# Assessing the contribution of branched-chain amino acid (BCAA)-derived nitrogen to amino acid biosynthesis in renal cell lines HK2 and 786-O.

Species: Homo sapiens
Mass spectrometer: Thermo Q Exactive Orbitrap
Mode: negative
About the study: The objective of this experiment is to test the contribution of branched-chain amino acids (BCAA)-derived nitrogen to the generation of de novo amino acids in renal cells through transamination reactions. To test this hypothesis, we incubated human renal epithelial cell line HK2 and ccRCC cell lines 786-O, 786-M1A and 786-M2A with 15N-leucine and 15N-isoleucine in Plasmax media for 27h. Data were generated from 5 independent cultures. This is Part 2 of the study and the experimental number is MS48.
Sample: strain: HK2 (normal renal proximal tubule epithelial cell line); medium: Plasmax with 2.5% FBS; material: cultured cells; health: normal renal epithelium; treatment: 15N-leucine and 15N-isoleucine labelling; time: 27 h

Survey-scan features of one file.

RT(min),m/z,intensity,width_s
17.50,683.437,4.2e5,8
17.50,100.982,3.8e5,15
17.50,710.269,3.6e5,9
17.50,253.926,3.1e5,19
17.50,180.960,2.9e5,8
17.50,244.962,2.8e5,14
17.50,306.921,1.7e5,11
17.50,595.816,1.6e5,5
17.50,449.844,1.6e5,11
17.50,304.900,1.0e5,15
17.52,84.990,8.8e5,15
17.52,397.859,7.3e5,18
17.52,719.260,7.2e5,11
17.52,462.867,6.7e5,13
17.52,633.292,6.3e5,11
17.52,522.862,4.6e5,14
17.52,739.257,3.8e5,9
17.52,165.973,3.5e5,11
17.52,523.818,3.3e5,10
17.52,399.883,3.2e5,13
17.52,100.990,2.9e5,11
17.52,205.965,2.8e5,11
17.52,286.889,2.6e5,6
17.54,431.867,6.6e5,8
17.54,707.768,6.3e5,9
17.54,537.831,5.9e5,8
17.54,454.351,5.7e5,11
17.54,555.823,5.6e5,14
17.54,663.804,5.3e5,8
17.54,164.977,4.9e5,24
17.54,674.795,4.7e5,10
17.54,381.879,4.4e5,10
17.54,610.822,4.4e5,6
17.54,408.882,4.2e5,16
17.54,716.787,4.0e5,6
17.54,290.931,3.9e5,10
17.54,503.823,3.8e5,11
17.54,495.840,3.7e5,9
17.54,588.834,3.5e5,13
17.54,100.219,3.1e5,13
17.54,515.848,2.8e5,10
17.54,480.851,2.7e5,9
17.54,83.726,2.6e5,15
17.54,138.998,2.0e5,20
17.54,191.950,1.3e5,18
17.56,686.275,8.2e5,10
17.56,102.990,6.9e5,27
17.56,609.789,6.7e5,9
17.56,574.818,4.5e5,13
17.56,436.843,3.9e5,19
17.56,359.891,3.9e5,11
17.56,334.957,3.7e5,5
17.56,166.978,1.4e5,22
17.58,587.795,8.0e5,9
17.58,186.971,7.4e5,23
17.58,168.961,5.4e5,20
17.58,188.930,5.3e5,25
17.58,388.886,4.9e5,8
17.58,228.916,4.4e5,20
17.58,383.888,4.3e5,14
17.58,293.919,4.0e5,9
17.58,82.973,3.3e5,9
17.58,355.901,2.8e5,12
17.58,184.976,2.7e5,14
17.58,621.283,2.6e5,8
17.58,228.898,2.5e5,15
17.58,651.781,1.4e5,8
17.58,297.913,1.3e5,9
17.58,91.996,9.5e4,20
17.61,237.931,8.7e5,20
17.61,746.742,7.0e5,6
17.61,662.772,6.5e5,12
17.61,124.971,5.3e5,9
17.61,420.863,3.0e5,9
17.61,142.996,2.8e5,8
17.61,271.937,2.7e5,15
17.61,354.924,2.3e5,14
17.61,286.924,1.4e5,19
17.61,199.954,1.3e5,20
17.61,109.986,8.9e4,11
17.63,648.766,5.0e5,8
17.63,187.955,3.8e5,16
17.63,484.829,3.4e5,9
17.63,556.804,3.2e5,18
17.63,715.753,3.0e5,6
17.63,124.983,3.0e5,10
17.63,727.248,2.8e5,9
17.63,81.015,2.5e5,15
17.63,568.301,2.2e5,6
17.63,315.401,2.1e5,19
17.65,575.786,8.7e5,10
17.65,302.890,7.7e5,10
17.65,681.751,7.5e5,9
17.65,356.374,6.4e5,9
17.65,376.370,5.8e5,10
17.65,701.745,4.9e5,9
17.65,636.755,4.8e5,8
17.65,405.847,3.5e5,8
17.65,617.776,3.3e5,6
17.65,399.862,3.1e5,9
17.65,290.893,2.9e5,15
17.65,709.735,2.8e5,7
17.65,712.751,2.7e5,9
17.65,166.949,2.5e5,13
17.65,478.841,2.2e5,14
17.65,545.817,2.1e5,10
17.65,682.252,1.3e5,6
17.67,359.869,9.1e5,16
17.67,469.822,6.4e5,10
17.67,465.833,6.0e5,10
17.67,670.759,5.9e5,10
17.67,312.894,5.4e5,14
17.67,595.782,5.2e5,8
17.67,583.773,4.2e5,9
17.67,505.825,4.0e5,5
17.67,603.769,3.8e5,6
17.67,689.737,3.8e5,9
17.67,418.856,3.6e5,9
17.67,425.827,3.3e5,9
17.67,728.723,2.8e5,10
17.67,96.009,2.6e5,5
17.67,134.973,2.3e5,22
17.69,622.761,5.6e5,12
17.69,392.879,4.8e5,9
17.69,417.342,3.7e5,6
17.69,391.842,3.6e5,12
17.69,656.751,3.2e5,5
17.69,100.974,2.7e5,24
17.69,700.709,2.4e5,10
17.69,611.755,2.1e5,5
17.69,600.779,1.9e5,10
17.69,342.882,1.9e5,12
17.69,299.881,1.8e5,9
17.69,372.891,1.3e5,12
17.72,187.934,6.4e5,15
17.72,684.735,5.4e5,12
17.72,253.905,4.7e5,13
17.72,378.864,4.5e5,13
17.72,100.982,3.5e5,8
17.72,481.808,3.1e5,5
17.72,580.769,3.1e5,9
17.72,166.936,2.8e5,13
17.72,591.760,2.8e5,9
17.72,686.732,2.2e5,10
17.72,162.982,1.9e5,10
17.72,519.797,1.7e5,4
17.72,596.742,1.7e5,9
17.72,386.846,1.6e5,10
17.72,697.724,1.0e5,8
17.72,309.893,9.8e4,8
17.74,266.913,8.3e5,18
17.74,660.717,7.2e5,9
17.74,532.771,7.1e5,12
17.74,388.851,6.8e5,13
17.74,371.846,6.8e5,9
17.74,272.900,6.4e5,14
17.74,206.928,5.1e5,18
17.74,594.745,5.0e5,12
17.74,286.915,4.8e5,13
17.74,375.843,3.8e5,13
17.74,269.879,2.6e5,12
17.74,372.859,2.5e5,17
17.74,413.834,2.4e5,8
17.74,450.816,2.4e5,15
17.74,485.796,2.2e5,7
17.74,534.768,1.9e5,8
17.74,364.361,1.8e5,10
17.74,88.040,1.8e5,15
17.74,676.690,1.8e5,8
17.74,184.946,1.7e5,14
17.74,662.715,1.6e5,8
17.74,494.815,1.6e5,10
17.74,452.817,1.6e5,14
17.74,350.892,1.5e5,10
17.74,448.845,1.3e5,8
17.74,394.837,1.1e5,12
17.76,410.834,8.2e5,12
17.76,488.781,7.7e5,12
17.76,138.019,6.3e5,34
17.76,320.842,4.6e5,13
17.76,344.852,4.0e5,18
17.76,638.734,3.9e5,8
17.76,426.808,3.3e5,9
17.76,158.943,3.1e5,31
17.76,306.867,3.0e5,12
17.76,518.794,2.7e5,10
17.76,425.329,2.4e5,8
17.76,198.962,2.1e5,13
17.76,262.915,1.9e5,14
17.76,360.850,1.7e5,12
17.76,744.698,1.5e5,7
17.78,194.907,7.8e5,14
17.78,282.887,5.1e5,14
17.78,450.787,4.6e5,12
17.78,244.930,4.5e5,19
17.78,344.861,4.1e5,12
17.78,384.815,2.9e5,14
17.78,548.745,2.7e5,8
17.78,488.807,1.9e5,8
17.78,504.755,1.7e5,9
17.78,218.926,1.6e5,17
17.78,224.921,1.6e5,14
17.78,412.831,1.5e5,8
17.78,379.833,1.4e5,6
17.78,306.896,1.3e5,17
17.78,328.866,1.2e5,9
17.78,284.885,1.1e5,10
17.78,466.760,1.1e5,8
17.78,652.730,1.1e5,10
17.78,390.849,1.0e5,9
17.78,360.836,8.7e4,8
17.80,140.939,4.8e5,17
17.80,464.762,3.3e5,13
17.80,161.957,3.3e5,14
17.80,570.726,2.9e5,10
17.80,404.825,2.5e5,12
17.80,309.872,2.4e5,13
17.80,288.874,2.3e5,13
17.80,415.836,1.7e5,12
17.80,278.851,1.7e5,12
17.80,366.868,1.5e5,6
17.80,100.964,1.4e5,13
17.80,322.841,1.2e5,9
17.80,298.861,1.0e5,8
17.80,196.905,1.0e5,9
17.80,572.724,9.5e4,6
17.80,346.852,8.8e4,9
17.82,276.853,8.9e5,12
17.82,278.880,3.9e5,19
17.82,154.915,3.6e5,16
17.82,344.822,3.0e5,9
17.82,98.024,2.8e5,72
17.82,280.881,2.0e5,5
17.82,490.779,2.0e5,12
17.82,180.951,1.9e5,16
17.82,238.858,1.8e5,10
17.82,440.801,1.3e5,6
17.82,174.917,1.1e5,14
17.82,654.706,1.0e5,9
17.82,202.945,8.4e4,8
17.82,610.718,8.4e4,6
17.82,205.935,6.8e4,8
17.84,236.860,5.8e5,14
17.84,141.973,3.3e5,19
17.84,216.915,3.1e5,17
17.84,410.822,2.5e5,23
17.84,97.983,2.0e5,19
17.84,240.889,1.8e5,15
17.84,162.967,1.6e5,9
17.84,125.900,1.3e5,8
17.84,158.950,1.3e5,16
17.84,118.963,1.3e5,18
17.84,360.826,1.3e5,13
17.84,282.902,1.2e5,15
17.84,466.790,9.8e4,13
17.84,322.870,9.5e4,8
17.84,320.834,9.2e4,12
17.84,156.939,8.8e4,18
17.86,172.916,5.6e5,19
17.86,100.982,1.9e5,13
17.86,238.897,1.7e5,14
17.86,200.957,1.7e5,42
17.86,117.963,1.5e5,17
17.86,119.001,1.4e5,21
17.86,200.903,1.3e5,14
17.86,134.985,1.3e5,74
17.86,183.965,1.1e5,19
17.86,222.890,1.1e5,13
17.86,134.973,8.8e4,23
17.86,426.796,8.6e4,13
17.86,619.742,8.3e4,8
17.86,114.936,7.7e4,21
17.86,116.955,7.4e4,10
17.86,116.946,6.1e4,8
17.89,100.990,1.8e5,13
17.89,173.957,1.0e5,5
17.91,87.045,8.9e5,12
17.91,238.888,6.1e5,23
17.91,140.965,2.0e5,32
17.91,117.954,7.1e4,13
17.91,139.944,6.8e4,13
17.93,125.900,2.3e5,6
17.93,194.868,1.8e5,56
17.93,216.930,8.4e4,8
17.93,184.935,6.5e4,5
17.93,115.003,5.5e4,14
17.95,129.055,1.6e5,29
17.95,254.862,8.1e4,14
17.95,93.018,5.6e4,5
17.97,94.993,8.5e5,13
17.97,180.957,1.5e5,56
17.97,219.184,6.5e4,13
17.97,130.963,6.0e4,60
17.99,107.934,4.0e5,56
17.99,196.866,1.4e5,68
17.99,78.959,1.1e5,193
18.04,125.900,2.2e5,5
18.08,102.056,2.2e5,131
18.08,294.178,5.3e4,13
18.10,138.019,5.8e5,41
18.10,219.185,6.9e4,10
18.12,123.902,6.2e5,51
18.14,125.900,2.1e5,8
18.14,219.102,5.0e4,8
18.16,100.996,7.8e4,11
18.21,120.972,2.1e5,34
18.21,160.935,5.3e4,51
18.23,612.795,1.1e5,36
18.23,367.881,1.0e5,34
18.23,219.163,7.4e4,65
18.23,114.936,5.7e4,87
18.25,101.980,2.7e5,86
18.25,125.900,1.8e5,5
18.25,564.790,6.3e4,37
18.27,178.975,5.3e4,88
18.29,157.123,8.7e5,19
18.29,160.849,7.1e4,40
18.31,105.936,7.6e5,19
18.31,125.900,2.0e5,10
18.31,347.885,1.3e5,30
18.31,405.845,6.3e4,59
18.31,670.755,6.0e4,29
18.31,609.786,5.8e4,19
18.33,450.840,7.5e4,37
18.33,222.923,5.6e4,6
18.35,200.932,9.5e4,64
18.35,606.778,6.3e4,43
18.38,364.872,8.8e4,60
18.40,121.029,6.2e5,19
18.40,129.092,4.2e5,32
18.42,417.855,6.6e4,42
18.46,397.858,7.8e4,49
18.46,425.841,6.0e4,34
18.48,125.900,2.0e5,13
18.52,76.970,1.6e5,47
18.54,156.951,8.1e4,13
18.54,115.920,5.0e4,62
18.59,105.936,7.2e5,13
18.61,100.989,6.0e4,30
18.63,500.813,8.2e4,96
18.65,158.975,4.9e4,15
18.65,516.787,4.9e4,29
18.67,121.029,6.5e5,10
18.67,129.055,1.6e5,26
18.70,157.123,8.6e5,5
18.70,311.890,7.9e4,58
18.72,125.900,1.7e5,18
18.74,76.970,1.8e5,17
18.74,344.876,9.4e4,68
18.78,143.107,9.0e5,143
18.78,115.003,7.8e4,62
18.78,414.846,5.9e4,18
18.85,105.936,5.4e5,8
18.85,84.009,4.8e5,16
18.87,116.959,6.1e5,22
18.87,291.894,9.4e4,70
18.89,121.029,5.8e5,8
18.93,95.980,2.8e5,148
18.93,142.050,5.5e4,243
18.95,129.092,3.9e5,9
18.98,105.936,5.7e5,21
18.98,138.019,5.5e5,16
18.98,76.970,1.7e5,29
18.98,125.900,1.7e5,16
19.02,308.882,6.8e4,80
19.04,80.917,1.8e5,50
19.06,121.029,6.5e5,16
19.06,129.092,3.8e5,7
19.06,115.003,8.1e4,21
19.09,84.009,4.6e5,10
19.09,122.967,3.4e5,5
19.09,154.947,2.2e5,106
19.09,94.964,1.4e5,198
19.11,78.919,1.5e5,52
19.13,157.123,8.1e5,8
19.13,146.965,6.7e5,39
19.17,138.019,5.2e5,8
19.19,125.900,1.4e5,16
19.22,219.164,7.1e4,41
19.24,157.123,8.5e5,8
19.24,120.972,3.0e5,47
19.24,143.915,1.6e5,66
19.26,84.009,4.8e5,10
19.26,272.882,2.8e5,60
19.26,78.919,1.5e5,21
19.26,134.894,5.4e4,5
19.28,129.092,4.0e5,25
19.30,146.965,6.6e5,9
19.35,125.900,1.3e5,8
19.37,138.019,5.6e5,10
19.39,134.961,2.3e5,88
19.39,219.164,6.9e4,77
19.41,121.029,6.2e5,17
19.43,105.936,5.3e5,16
19.46,146.965,7.0e5,53
19.46,143.915,1.6e5,22
19.48,157.123,8.2e5,14
19.48,98.024,2.3e5,63
19.48,115.003,7.9e4,35
19.50,125.899,1.4e5,17
